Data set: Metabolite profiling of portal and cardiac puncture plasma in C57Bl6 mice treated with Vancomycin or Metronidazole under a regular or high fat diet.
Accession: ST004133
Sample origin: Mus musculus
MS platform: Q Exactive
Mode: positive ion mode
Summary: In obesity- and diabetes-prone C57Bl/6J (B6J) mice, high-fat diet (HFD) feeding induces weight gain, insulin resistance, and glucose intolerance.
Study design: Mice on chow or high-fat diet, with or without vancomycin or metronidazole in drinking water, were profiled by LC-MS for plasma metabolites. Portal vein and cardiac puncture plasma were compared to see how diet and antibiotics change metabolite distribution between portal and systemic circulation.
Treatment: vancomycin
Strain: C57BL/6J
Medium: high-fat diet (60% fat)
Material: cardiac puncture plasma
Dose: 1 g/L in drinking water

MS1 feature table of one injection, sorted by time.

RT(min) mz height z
9.51 694.415 3.6e5 -
9.52 331.162 2.2e5 -
9.53 148.109 1.9e6 -
9.53 185.068 6.6e5 -
9.53 521.231 3.6e5 -
9.53 477.267 3.6e5 1
9.53 293.216 3.5e5 -
9.53 359.161 3.5e5 -
9.53 101.107 3.3e5 -
9.53 131.083 2.2e5 -
9.53 689.315 1.9e5 -
9.53 191.076 1.3e6 -
9.53 230.156 1.2e6 1
9.53 231.064 7.3e5 -
9.53 499.249 4.7e5 -
9.53 483.631 2.1e5 -
9.53 437.188 2.0e5 2
9.53 337.179 2.0e5 -
9.54 498.307 5.0e5 -
9.54 315.198 2.4e5 -
9.55 738.943 2.8e5 -
9.55 128.070 2.3e5 -
9.55 226.115 5.3e5 1
9.56 133.096 2.6e6 -
9.56 738.442 3.0e5 -
9.56 248.111 2.5e5 -
9.56 204.133 1.1e6 1
9.56 151.096 4.9e5 -
9.57 170.091 6.4e5 -
9.57 132.076 4.5e5 -
9.57 205.153 2.1e5 -
9.57 498.641 4.2e5 3
9.58 217.153 3.5e5 -
9.58 133.096 1.5e6 -
9.58 126.102 7.2e5 -
9.60 102.127 2.5e6 -
9.60 125.986 1.9e6 -
9.60 246.154 6.5e5 1
9.60 127.105 3.9e5 -
9.60 203.138 3.7e5 1
9.61 109.075 3.8e5 -
9.63 122.546 2.8e5 -
9.63 716.428 2.2e5 -
9.64 143.996 4.5e5 -
9.65 109.075 8.0e5 -
9.65 127.099 2.4e5 1
9.66 191.138 2.0e5 -
9.66 513.317 4.1e5 1
9.66 483.632 1.8e5 -
9.67 188.127 7.2e5 -
9.68 512.982 5.0e5 -
9.68 144.101 9.4e5 1
9.68 513.651 2.3e5 -
9.69 144.047 3.5e5 -
9.69 122.071 1.6e6 1
9.77 75.099 4.3e5 -
9.78 102.127 2.5e6 -
9.78 498.641 1.8e5 -
9.79 75.099 4.0e5 -
9.79 174.159 4.0e5 1
9.80 162.111 5.3e5 -
9.81 435.110 2.7e5 1
9.82 130.085 5.2e5 -
9.82 527.658 4.2e5 3
9.82 413.128 3.5e5 1
9.82 207.068 1.8e5 2
9.82 148.042 7.8e5 1
9.82 143.996 4.2e5 -
9.84 75.099 4.3e5 -
9.86 204.146 2.0e5 -
9.87 171.148 7.7e5 -
9.91 276.153 3.0e5 1
9.91 512.982 2.9e5 3
9.92 227.112 7.2e5 1
9.92 542.333 3.0e5 1
9.94 102.127 2.4e6 -
9.94 542.667 2.4e5 3
9.94 241.153 9.3e5 1
9.96 100.075 2.1e5 1
10.01 143.996 3.7e5 -
10.03 167.012 1.2e6 -
10.03 75.099 4.1e5 -
10.04 75.099 4.5e5 -
10.04 124.086 1.9e5 -
10.05 102.127 2.3e6 -
10.05 192.073 2.1e5 -
10.05 557.007 1.8e5 -
10.07 102.127 2.3e6 -
10.07 124.086 1.8e5 -
10.09 167.012 1.2e6 -
10.09 143.996 3.6e5 -
10.12 161.128 4.2e5 1
10.14 102.127 2.4e6 -
10.14 125.985 1.2e6 -
10.19 102.127 2.3e6 -
10.19 357.210 3.1e5 1
10.20 170.091 1.2e6 -
10.22 355.152 2.4e5 1
10.22 231.169 2.0e5 1
10.24 125.986 1.1e6 -
10.26 125.986 1.1e6 -
10.27 167.012 1.1e6 -
10.28 177.122 1.9e5 -
10.29 125.986 1.1e6 -
10.29 102.127 2.4e6 -
10.30 143.996 3.4e5 -
10.32 188.114 2.9e5 2
10.33 167.012 1.1e6 -
10.35 125.985 1.1e6 -
10.36 102.127 2.4e6 -
10.36 167.012 1.1e6 -
10.36 113.107 2.6e5 -
10.39 113.107 3.7e5 1
10.42 102.127 2.3e6 -
10.44 125.985 1.0e6 -
10.45 102.127 2.3e6 -
10.47 84.959 2.1e5 -
10.47 128.070 1.8e5 -
10.52 102.127 2.3e6 -
10.52 128.070 1.9e5 1
10.54 102.127 2.4e6 -
10.58 104.106 4.4e5 -
10.59 125.985 9.8e5 -
10.60 104.106 5.3e5 1
10.61 102.127 2.3e6 -
10.61 296.064 4.2e5 1
10.61 170.091 2.9e5 -
10.61 537.192 2.8e5 1
10.63 241.128 2.8e6 1
10.63 121.068 5.3e5 -
10.65 102.127 2.3e6 -
10.66 125.986 9.7e5 -
10.67 167.012 9.5e5 -
10.68 75.099 4.5e5 -
10.68 260.195 2.5e5 1
10.69 128.070 1.9e5 -
10.72 79.021 2.9e6 -
10.74 125.986 9.0e5 -
10.78 143.996 3.0e5 -
10.78 126.054 2.1e5 -
10.78 128.070 1.8e5 -
10.80 125.986 9.2e5 -
10.81 102.127 2.3e6 -
10.82 125.986 9.0e5 -
10.86 102.127 2.4e6 -
10.87 125.985 9.2e5 -
10.89 123.593 2.4e5 -
10.90 75.099 4.7e5 1
10.90 128.070 1.8e5 -
10.93 125.985 9.5e5 -
10.93 102.127 2.4e6 -
10.93 246.179 2.0e6 1
10.94 123.593 5.9e5 -
10.95 126.054 2.0e5 -
10.97 125.985 9.1e5 -
10.98 205.153 3.8e5 1
10.99 79.021 2.9e6 -
10.99 167.012 9.1e5 -
11.01 75.099 4.4e5 -
11.06 102.127 2.3e6 -
11.10 102.127 2.2e6 -
11.10 242.640 2.1e6 2
11.15 102.127 2.2e6 -
11.19 75.099 4.5e5 -
11.19 128.070 2.0e5 -
11.23 126.054 2.1e5 -
11.26 129.101 8.7e5 1
11.28 125.985 8.8e5 -
11.31 128.070 1.8e5 -
11.32 102.127 2.3e6 -
11.32 125.985 9.6e5 -
11.34 214.646 5.0e5 -
11.34 130.086 3.2e5 1
11.35 167.012 9.0e5 -
11.36 118.064 2.0e5 1
11.37 125.985 8.9e5 -
11.37 75.099 4.1e5 -
11.38 79.021 2.7e6 -
11.41 84.959 1.8e5 -
11.43 79.021 2.7e6 -
11.45 75.099 4.3e5 -
11.47 128.070 1.8e5 -
11.47 125.985 8.1e5 -
11.49 179.629 3.4e5 -
11.50 75.099 3.9e5 -
11.52 125.986 8.6e5 -
11.52 126.054 2.0e5 -
11.53 357.247 1.1e6 1
11.53 179.127 2.8e6 2
11.55 125.986 8.2e5 -
11.56 102.127 2.2e6 -
11.59 125.986 8.2e5 -
11.59 79.021 2.8e6 -
11.59 102.127 2.3e6 -
11.61 75.099 4.3e5 -
11.64 147.168 2.0e5 -
11.65 75.099 3.7e5 -
11.66 128.070 1.8e5 -
11.67 125.985 8.3e5 -
11.69 125.985 8.2e5 -
11.70 102.127 2.2e6 -
11.71 128.070 1.9e5 -
11.73 128.070 1.8e5 -
11.75 102.127 2.2e6 -
11.76 125.985 8.5e5 -
11.77 185.127 5.7e5 -
11.77 369.247 2.2e5 1
11.81 146.164 2.5e6 -
11.81 102.127 2.2e6 -
11.83 125.985 8.1e5 -
11.86 102.127 2.2e6 -
11.86 128.070 1.9e5 -
11.86 79.021 2.8e6 -
11.87 75.099 4.2e5 -
11.88 102.127 2.2e6 -
11.90 75.099 4.1e5 -
11.92 75.100 3.7e5 -
11.93 125.985 8.6e5 -
11.93 128.070 1.9e5 -
11.94 79.021 2.8e6 -
11.94 102.127 2.3e6 -
11.98 75.099 3.8e5 -
11.98 79.021 2.6e6 -
11.98 141.958 4.1e5 -
12.00 79.021 2.8e6 -
12.00 102.127 2.2e6 -
12.00 125.986 8.3e5 -
12.03 125.985 8.3e5 -
12.07 126.054 2.0e5 1
12.08 125.986 7.5e5 -
12.09 102.127 2.1e6 -
12.11 79.021 2.6e6 -
12.11 125.985 8.0e5 -
12.14 75.099 3.8e5 1
12.17 79.021 2.6e6 -
12.17 102.127 2.2e6 -
12.18 125.985 8.2e5 -
12.18 128.070 2.0e5 -
12.19 75.099 4.1e5 -
12.20 79.021 2.7e6 -
12.24 125.985 7.7e5 -
12.25 128.070 1.8e5 -
12.28 143.996 2.7e5 -
12.30 79.021 2.6e6 -
12.31 125.985 7.8e5 -
12.33 79.021 2.6e6 -
12.34 79.021 2.7e6 -
12.34 125.986 8.2e5 -
12.36 102.127 2.2e6 -
12.36 75.099 4.0e5 -
12.37 118.064 2.0e5 -
12.37 126.054 2.2e5 -
12.38 79.021 2.4e6 -
12.39 167.012 7.3e5 -
12.40 125.985 8.0e5 -
12.42 128.070 1.8e5 -
12.44 79.021 2.5e6 -
12.44 126.054 2.1e5 -
12.45 128.070 1.8e5 -
12.50 125.986 7.6e5 -
12.50 141.958 4.5e5 1
12.52 79.021 2.6e6 -
12.52 128.070 1.9e5 -
12.54 102.127 2.1e6 -
12.54 75.099 3.9e5 -
12.56 79.021 2.7e6 -
12.56 126.054 2.0e5 -
12.59 79.021 2.7e6 -
12.60 163.132 6.9e5 -
12.61 125.985 7.7e5 -
12.61 167.012 7.1e5 -
12.61 128.070 1.8e5 -
12.64 79.021 2.6e6 -
12.67 126.054 2.1e5 -
12.69 125.985 7.4e5 -
12.70 128.070 1.9e5 -
12.71 128.070 1.8e5 -
12.72 79.021 2.4e6 -
12.72 75.099 3.9e5 -
12.72 75.099 3.9e5 -
12.73 126.054 2.2e5 -
12.74 141.958 5.1e5 -
12.76 125.985 7.8e5 -
12.77 102.127 2.2e6 -
12.77 128.070 1.8e5 -
12.78 126.054 2.1e5 -
12.80 102.127 2.1e6 -
12.80 125.985 7.4e5 -
12.80 84.959 1.8e5 -
12.82 79.021 2.5e6 -
12.83 102.127 2.2e6 -
12.83 125.985 7.7e5 -
12.86 126.054 1.9e5 -
12.86 125.985 7.3e5 -
12.88 79.021 2.2e6 -
12.88 102.127 1.9e6 -
12.88 125.985 7.3e5 -
12.88 279.684 3.1e5 1
12.89 128.070 1.9e5 -
12.91 79.021 2.4e6 -
12.91 102.127 2.1e6 -
12.91 125.986 7.5e5 -
12.93 79.021 2.6e6 -
12.95 128.070 1.8e5 -
12.97 125.986 7.3e5 -
12.98 102.127 2.0e6 -
12.98 128.070 1.8e5 -
12.99 128.070 1.8e5 -
13.01 125.986 7.8e5 -
13.03 79.021 2.5e6 -
13.04 102.127 2.0e6 -
13.04 128.070 1.8e5 -
13.08 75.100 3.6e5 -
13.13 128.070 1.8e5 -
13.15 128.070 1.9e5 -
13.16 102.127 2.0e6 -
13.18 125.985 7.6e5 -
13.18 75.100 3.3e5 -
13.18 126.054 2.3e5 -
13.19 79.021 2.4e6 -
13.21 125.986 6.9e5 -
13.25 79.021 2.4e6 -
13.25 125.985 7.0e5 -
13.28 75.100 3.6e5 1
13.29 100.075 1.9e5 -
13.30 102.127 2.0e6 -
13.30 125.985 7.2e5 -
13.31 79.021 2.5e6 -
13.31 143.996 2.5e5 -
13.33 125.985 6.9e5 -
13.38 75.100 3.6e5 -
13.38 102.127 2.0e6 -
13.39 128.070 1.8e5 -
13.43 125.985 7.2e5 -
13.43 141.958 6.2e5 -
13.45 125.985 7.1e5 -
13.47 79.021 2.5e6 -
13.47 125.985 6.8e5 -
13.50 102.127 2.1e6 -
13.53 75.099 3.8e5 -
13.53 102.127 2.0e6 -
13.53 125.985 7.4e5 -
13.55 125.985 6.6e5 -
13.56 126.054 2.1e5 -
13.56 79.021 2.2e6 -
13.57 102.127 2.0e6 -
13.58 79.021 2.3e6 -
13.60 125.985 7.1e5 -
13.60 141.958 6.1e5 -
13.65 79.021 2.2e6 -
13.66 125.986 6.9e5 -
13.70 126.054 2.2e5 -
13.71 79.021 2.3e6 -
13.72 102.127 2.1e6 -
13.74 75.099 3.8e5 -
13.76 125.985 6.7e5 -
13.76 79.021 2.4e6 -
13.76 143.996 2.4e5 -
13.82 125.985 7.1e5 -
13.82 129.101 3.3e5 1
13.87 125.985 7.4e5 -
13.87 75.099 3.9e5 -
13.87 143.996 2.5e5 -
13.88 128.070 1.8e5 -
13.89 126.054 2.1e5 -
13.91 125.985 6.6e5 -
13.92 102.127 2.0e6 -
13.96 102.127 2.0e6 -
13.96 128.070 1.8e5 -
13.97 125.985 6.8e5 -
13.99 128.070 1.8e5 -
14.01 126.054 2.2e5 1
14.01 125.985 6.9e5 -
14.02 102.127 2.0e6 -
14.06 125.985 6.9e5 -
14.08 128.070 1.8e5 -
14.09 125.985 6.6e5 -
14.13 79.021 2.2e6 -
14.13 102.127 2.0e6 -
14.13 118.064 1.8e5 -
14.16 102.127 1.9e6 -
14.16 75.099 3.6e5 -
14.18 128.070 1.8e5 -
14.19 125.985 6.7e5 -
14.22 79.021 2.1e6 -
14.22 102.127 2.1e6 -
14.24 75.099 4.0e5 -
14.26 126.054 2.2e5 -
14.27 125.985 7.2e5 -
14.31 75.099 3.8e5 -
14.32 75.099 3.6e5 -
14.33 102.127 2.0e6 -
14.35 128.070 1.8e5 -
14.36 79.021 2.2e6 -
14.36 125.985 6.9e5 -
14.38 118.064 1.9e5 -
14.38 102.127 2.0e6 -
14.38 141.958 6.7e5 -
14.38 143.996 2.5e5 -
14.39 163.132 7.3e5 -
